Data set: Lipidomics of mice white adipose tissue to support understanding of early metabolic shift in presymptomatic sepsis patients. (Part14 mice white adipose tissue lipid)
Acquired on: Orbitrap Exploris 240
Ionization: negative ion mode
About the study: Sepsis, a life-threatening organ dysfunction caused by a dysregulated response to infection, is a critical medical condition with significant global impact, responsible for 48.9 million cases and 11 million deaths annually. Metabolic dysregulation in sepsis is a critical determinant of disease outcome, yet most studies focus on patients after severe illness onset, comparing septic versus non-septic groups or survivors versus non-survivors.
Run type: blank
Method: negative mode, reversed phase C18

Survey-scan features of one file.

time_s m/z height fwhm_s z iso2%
1256 731.177 2.6e4 7 - -
1256 466.161 2.3e4 6 - -
1256 229.937 2.3e4 7 - -
1256 350.955 2.5e4 6 - -
1256 225.798 2.3e4 5 - -
1257 697.816 4.6e4 5 - -
1257 629.828 3.9e4 26 - -
1257 499.844 3.4e4 9 - -
1258 376.952 5.3e4 10 - -
1258 383.189 4.5e4 16 - -
1258 516.828 2.8e4 6 - -
1258 447.918 2.7e4 13 - -
1258 620.810 4.9e4 11 - -
1258 774.801 3.5e4 4 - -
1258 495.849 2.8e4 7 - -
1259 648.854 5.6e4 10 - -
1259 769.796 5.6e4 7 - -
1259 800.804 4.5e4 5 - -
1259 388.891 4.0e4 16 - -
1259 322.893 3.0e4 47 - -
1260 828.767 4.3e4 8 - -
1260 707.843 4.2e4 9 - -
1260 204.980 3.4e4 24 - -
1260 458.867 5.3e4 30 - -
1260 1042.748 4.5e4 8 - -
1260 500.914 4.5e4 7 - -
1260 1054.782 4.3e4 6 - -
1261 591.837 5.6e4 15 - -
1261 976.761 5.0e4 7 - -
1261 354.909 4.7e4 9 - -
1261 955.773 4.6e4 5 - -
1261 523.850 4.2e4 27 - -
1261 328.904 3.1e4 15 - -
1262 455.862 4.7e4 14 - -
1262 404.881 4.7e4 9 - -
1262 216.937 3.9e4 25 - -
1262 641.852 3.7e4 10 - -
1262 1104.787 5.7e4 5 - -
1262 614.827 5.1e4 9 - -
1262 368.907 4.8e4 31 - -
1262 953.759 4.3e4 5 - -
1262 1184.743 4.2e4 5 - -
1262 410.932 3.6e4 5 - -
1262 645.855 3.1e4 13 - -
1263 914.789 5.5e4 7 - -
1263 842.787 5.5e4 6 - -
1263 678.814 5.5e4 4 - -
1263 750.804 5.2e4 10 - -
1263 950.763 4.9e4 7 - -
1263 542.841 4.8e4 8 - -
1263 906.778 4.6e4 9 - -
1263 667.854 4.1e4 5 - -
1263 936.781 3.7e4 5 - -
1263 853.764 3.4e4 6 - -
1263 642.835 3.0e4 5 - -
1263 674.863 5.5e4 6 - -
1263 1126.711 5.5e4 5 - -
1263 834.769 4.3e4 8 - -
1263 740.783 4.0e4 5 - -
1264 1022.753 5.3e4 7 1 -
1264 717.793 4.9e4 10 - -
1265 411.881 5.1e4 10 - -
1265 910.782 5.1e4 9 - -
1265 584.879 3.6e4 3 - -
1265 968.746 3.4e4 7 - -
1265 581.820 3.2e4 5 - -
1265 418.845 3.0e4 3 - -
1265 831.774 2.7e4 3 - -
1265 922.755 5.6e4 9 - -
1265 990.743 4.3e4 7 - -
1265 938.734 4.0e4 7 - -
1265 563.833 3.8e4 13 - -
1265 789.782 2.8e4 5 - -
1265 711.775 2.5e4 5 - -
1266 379.920 4.3e4 8 - -
1266 513.833 2.3e4 6 - -
1267 200.859 5.1e4 12 - -
1267 201.941 3.3e4 7 - -
1267 779.760 2.9e4 5 - -
1267 772.797 2.7e4 5 - -
1267 599.870 2.3e4 4 - -
1267 702.814 5.2e4 8 - -
1267 786.781 5.1e4 7 - -
1267 734.768 3.0e4 7 - -
1268 802.756 3.6e4 6 - -
1268 978.768 3.4e4 7 - -
1268 327.921 2.8e4 9 - -
1269 609.826 3.5e4 13 - -
1269 300.902 3.1e4 22 - -
1269 509.879 2.8e4 12 - -
1269 1052.716 2.5e4 5 - -
1269 1046.692 2.4e4 5 - -
1269 634.827 5.5e4 9 - -
1269 631.819 4.9e4 11 - -
1269 764.784 4.2e4 14 - -
1269 754.759 3.3e4 5 - -
1269 594.123 2.6e4 32 - -
1269 575.802 2.6e4 7 - -
1269 311.934 2.3e4 4 - -
1269 713.844 2.3e4 3 - -
1270 498.851 4.1e4 12 - -
1270 426.909 3.6e4 8 - -
1270 900.762 3.1e4 4 - -
1270 289.949 2.9e4 16 - -
1271 696.799 5.1e4 11 - -
1271 273.960 4.9e4 17 - -
1271 232.922 3.1e4 10 - -
1271 538.891 2.9e4 5 - -
1271 832.769 2.8e4 7 - -
1271 823.748 2.6e4 12 - -
1271 343.893 2.5e4 5 - -
1271 842.796 5.6e4 10 - -
1271 848.751 5.4e4 6 - -
1271 790.782 4.9e4 11 - -
1271 430.866 3.9e4 3 - -
1271 577.866 3.9e4 12 - -
1271 381.858 3.5e4 21 - -
1271 666.781 3.2e4 8 - -
1271 232.915 3.1e4 17 - -
1271 894.742 2.3e4 4 - -
1272 566.839 5.5e4 10 - -
1272 780.763 4.3e4 15 - -
1272 916.740 4.1e4 9 - -
1272 598.793 3.5e4 7 - -
1273 227.795 5.1e4 9 - -
1273 275.906 3.4e4 23 - -
1273 222.028 3.2e4 10 - -
1273 240.059 2.9e4 13 - -
1273 804.199 2.9e4 7 - -
1273 556.868 2.8e4 9 - -
1273 752.814 5.1e4 19 - -
1273 978.707 3.9e4 7 - -
1273 820.800 3.5e4 15 - -
1273 614.794 2.8e4 3 - -
1274 904.765 4.5e4 10 - -
1274 541.839 4.2e4 16 - -
1274 686.774 4.2e4 14 - -
1274 497.864 3.7e4 7 - -
1274 254.924 3.2e4 25 - -
1274 858.770 3.2e4 16 - -
1274 487.883 3.0e4 32 - -
1274 640.833 2.6e4 9 - -
1275 427.858 5.0e4 21 - -
1275 473.851 4.8e4 25 - -
1275 307.936 4.5e4 3 - -
1275 826.754 3.2e4 12 - -
1275 227.494 2.8e4 50 - -
1275 722.795 5.3e4 15 - -
1275 910.720 4.0e4 11 - -
1275 243.947 3.4e4 16 - -
1276 625.803 4.6e4 24 - -
1276 972.691 3.8e4 13 - -
1276 555.871 2.7e4 21 - -
1277 836.778 5.6e4 25 - -
1277 634.822 2.8e4 7 - -
1277 531.841 2.8e4 13 - -
1278 898.748 4.2e4 19 - -
1278 441.892 3.5e4 26 - -
1278 1040.678 2.6e4 6 - -
1278 790.724 2.5e4 6 - -
1278 842.734 3.9e4 20 - -
1278 237.954 3.6e4 7 - -
1278 389.891 2.8e4 6 - -
1278 463.852 2.6e4 7 - -
1278 748.744 2.5e4 5 - -
1279 488.880 3.1e4 10 - -
1279 307.898 2.9e4 11 - -
1279 671.797 2.7e4 7 - -
1279 244.895 4.1e4 18 - -
1279 462.819 2.6e4 11 - -
1279 379.935 2.5e4 6 - -
1280 628.810 4.6e4 21 - -
1280 728.750 4.1e4 11 - -
1280 203.845 3.6e4 9 - -
1280 592.776 3.5e4 10 - -
1280 702.806 2.7e4 5 - -
1280 572.847 2.5e4 7 - -
1280 617.843 2.3e4 10 - -
1281 306.909 3.5e4 26 - -
1281 814.784 3.3e4 11 - -
1281 535.821 2.5e4 12 - -
1281 582.760 2.3e4 3 - -
1281 560.821 5.0e4 37 - -
1281 755.760 3.9e4 22 - -
1281 635.760 3.6e4 10 - -
1281 637.771 3.5e4 14 - -
1281 574.839 3.5e4 9 - -
1281 817.730 3.1e4 10 - -
1281 878.216 2.7e4 13 - -
1281 436.816 2.7e4 16 - -
1281 312.903 2.7e4 11 - -
1281 405.864 2.5e4 25 - -
1281 846.736 2.5e4 11 - -
1282 684.827 5.1e4 27 - -
1282 588.819 4.2e4 25 - -
1282 904.705 3.9e4 19 - -
1282 852.752 3.1e4 16 - -
1282 227.496 2.3e4 6 - -
1283 223.902 5.6e4 4 - -
1283 262.956 5.4e4 4 - -
